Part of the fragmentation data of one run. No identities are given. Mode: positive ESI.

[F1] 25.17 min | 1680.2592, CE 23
| m/z | rel. int. |
|---|---|
| 1397.966 | 91 |
| 1325.215 | 78 |
| 1243.638 | 100 |
| 1200.469 | 97 |
| 1197.282 | 75 |
| 987.114 | 89 |
| 984.186 | 76 |
| 913.811 | 75 |
| 761.300 | 89 |
| 712.521 | 84 |
| 657.797 | 86 |
| 532.462 | 82 |
| 351.082 | 86 |
| 180.895 | 87 |

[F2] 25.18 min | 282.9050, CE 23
| m/z | rel. int. |
|---|---|
| 255.855 | 98 |
| 207.887 | 98 |
| 75.989 | 89 |
| 71.069 | 100 |

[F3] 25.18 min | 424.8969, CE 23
| m/z | rel. int. |
|---|---|
| 408.827 | 100 |
| 391.206 | 82 |
| 106.071 | 81 |

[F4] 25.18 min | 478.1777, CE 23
| m/z | rel. int. |
|---|---|
| 267.332 | 92 |
| 168.404 | 91 |
| 143.671 | 89 |
| 110.959 | 91 |
| 108.567 | 92 |
| 99.799 | 100 |
| 98.240 | 87 |
| 64.807 | 93 |
| 62.615 | 82 |
| 55.205 | 74 |

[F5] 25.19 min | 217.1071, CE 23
| m/z | rel. int. |
|---|---|
| 217.106 | 100 |
| 112.152 | 14 |

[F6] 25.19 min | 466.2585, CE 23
| m/z | rel. int. |
|---|---|
| 284.696 | 88 |
| 226.355 | 88 |
| 108.984 | 90 |
| 98.711 | 90 |
| 97.446 | 83 |
| 82.270 | 100 |
| 73.468 | 96 |
| 70.313 | 87 |
| 61.690 | 91 |
| 56.410 | 89 |
| 54.229 | 93 |

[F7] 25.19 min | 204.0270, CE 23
| m/z | rel. int. |
|---|---|
| 204.027 | 100 |
| 136.988 | 14 |
| 102.048 | 13 |
| 96.881 | 12 |
| 46.018 | 12 |

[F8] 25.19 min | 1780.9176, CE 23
| m/z | rel. int. |
|---|---|
| 1697.656 | 90 |
| 1586.826 | 100 |
| 1146.435 | 83 |
| 1121.896 | 91 |
| 781.621 | 94 |
| 650.236 | 85 |
| 445.867 | 87 |
| 176.634 | 87 |
| 151.807 | 76 |

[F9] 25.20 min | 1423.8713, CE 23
| m/z | rel. int. |
|---|---|
| 1282.060 | 61 |
| 990.364 | 50 |
| 221.212 | 52 |
| 202.089 | 100 |

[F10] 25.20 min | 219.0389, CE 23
| m/z | rel. int. |
|---|---|
| 219.039 | 100 |
| 87.039 | 29 |
| 85.039 | 23 |
| 61.083 | 27 |

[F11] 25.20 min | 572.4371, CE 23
| m/z | rel. int. |
|---|---|
| 272.909 | 100 |
| 263.587 | 86 |
| 159.317 | 82 |
| 103.770 | 78 |
| 100.120 | 81 |

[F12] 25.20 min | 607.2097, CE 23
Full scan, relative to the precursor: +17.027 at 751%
| m/z | rel. int. |
|---|---|
| 388.896 | 56 |
| 246.311 | 64 |
| 203.584 | 59 |
| 202.089 | 100 |
| 167.661 | 58 |

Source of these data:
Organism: Homo sapiens
MS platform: Thermo Orbitrap Exploris 240
Time: 48 hours post infection
Treatment: HCMV infection (TB40/E-GFP)
Material: cultured fibroblast cells
Strain: HFF-hTERT fibroblasts
Run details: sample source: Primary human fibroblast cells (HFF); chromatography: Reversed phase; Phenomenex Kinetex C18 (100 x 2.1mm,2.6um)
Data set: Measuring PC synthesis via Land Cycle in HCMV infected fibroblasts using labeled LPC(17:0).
